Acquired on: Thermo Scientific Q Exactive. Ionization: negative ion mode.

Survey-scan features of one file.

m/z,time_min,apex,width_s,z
134.865,12.86,3.7e5,1,-
173.057,12.87,3.0e5,7,-
296.009,12.87,2.4e5,20,-
141.070,12.87,2.1e5,7,-
146.966,12.88,7.7e5,4,-
118.092,12.88,5.6e5,5,-
72.009,12.88,5.2e5,23,-
312.937,12.88,2.4e5,8,-
158.043,12.88,3.1e5,14,-
353.050,12.88,2.7e5,16,-
233.992,12.89,3.7e5,21,-
259.091,12.89,2.3e5,9,-
120.055,12.90,2.5e5,20,-
132.965,12.91,5.6e5,3,-
220.065,12.91,5.6e5,6,-
140.963,12.91,2.2e5,3,-
200.054,12.91,1.2e6,23,1
294.013,12.91,5.9e5,21,-
328.080,12.91,2.3e5,6,-
100.040,12.91,2.1e5,28,-
71.014,12.92,2.8e5,34,-
191.056,12.92,2.6e5,33,-
96.990,12.92,3.3e5,2,-
245.067,12.92,2.4e5,9,-
144.067,12.93,4.7e5,26,-
118.014,12.93,4.4e5,16,-
217.072,12.93,4.5e5,5,-
367.057,12.93,2.0e5,5,-
203.056,12.94,8.4e5,5,1
382.551,12.94,6.4e5,9,2
148.033,12.94,3.5e5,40,-
115.921,12.94,3.5e5,6,-
279.035,12.94,3.3e5,13,-
98.025,12.94,2.2e5,173,-
406.002,12.94,2.0e5,6,-
87.009,12.95,7.8e5,328,-
118.093,12.95,5.0e5,3,-
370.128,12.95,4.6e5,6,1
114.936,12.95,1.5e6,1,-
219.051,12.95,4.3e5,19,-
299.025,12.95,3.4e5,5,-
163.025,12.95,2.6e5,38,-
141.070,12.95,2.3e5,18,-
96.990,12.96,6.7e5,2,-
235.992,12.96,5.3e5,4,-
305.045,12.96,4.1e5,8,-
239.998,12.96,3.5e5,5,-
563.124,12.96,2.7e5,6,1
118.001,12.96,2.0e5,16,-
404.044,12.96,1.6e6,4,1
260.058,12.96,1.5e6,4,1
126.905,12.96,4.7e5,46,-
314.966,12.96,2.8e5,3,-
337.035,12.96,2.5e5,3,-
327.084,12.96,2.3e5,10,-
225.004,12.97,8.4e5,21,-
144.078,12.97,6.0e5,4,-
259.062,12.97,3.6e5,4,-
263.069,12.97,3.0e5,4,-
138.971,12.97,2.0e5,8,-
96.929,12.97,9.0e5,2,-
402.029,12.97,8.4e5,7,1
252.915,12.97,4.9e5,8,-
415.067,12.97,2.0e5,3,-
96.996,12.98,5.1e5,2,-
118.010,12.98,4.9e5,3,-
174.937,12.99,1.3e6,6,-
118.091,12.99,4.5e5,11,-
238.000,12.99,3.8e5,10,-
628.057,12.99,2.9e5,8,1
704.042,12.99,2.3e5,6,1
196.885,12.99,1.1e6,6,-
179.038,12.99,7.9e5,11,-
293.019,12.99,6.6e5,8,1
241.994,12.99,3.4e5,8,-
196.931,13.00,3.3e5,5,-
337.059,13.00,2.2e5,8,-
216.910,13.00,1.4e6,8,-
97.959,13.00,1.1e6,6,-
118.942,13.00,9.0e5,8,-
144.078,13.00,8.5e5,8,-
259.840,13.00,6.1e5,4,-
195.927,13.00,3.6e5,5,-
176.917,13.00,2.0e5,4,-
254.950,13.00,2.0e5,8,-
160.062,13.01,1.1e6,10,1
178.963,13.01,8.7e5,8,-
88.988,13.01,6.8e5,18,-
79.957,13.01,2.5e5,8,-
314.877,13.01,2.0e5,6,-
336.859,13.01,2.0e5,8,-
135.895,13.04,6.1e5,25,-
133.062,13.04,4.2e5,14,-
132.900,13.04,2.6e5,16,-
387.036,13.04,2.6e5,5,-
129.019,13.06,1.3e6,10,1
535.037,13.06,3.4e5,10,1
314.966,13.06,2.0e5,8,-
236.988,13.09,1.3e6,10,-
179.038,13.09,7.9e5,7,-
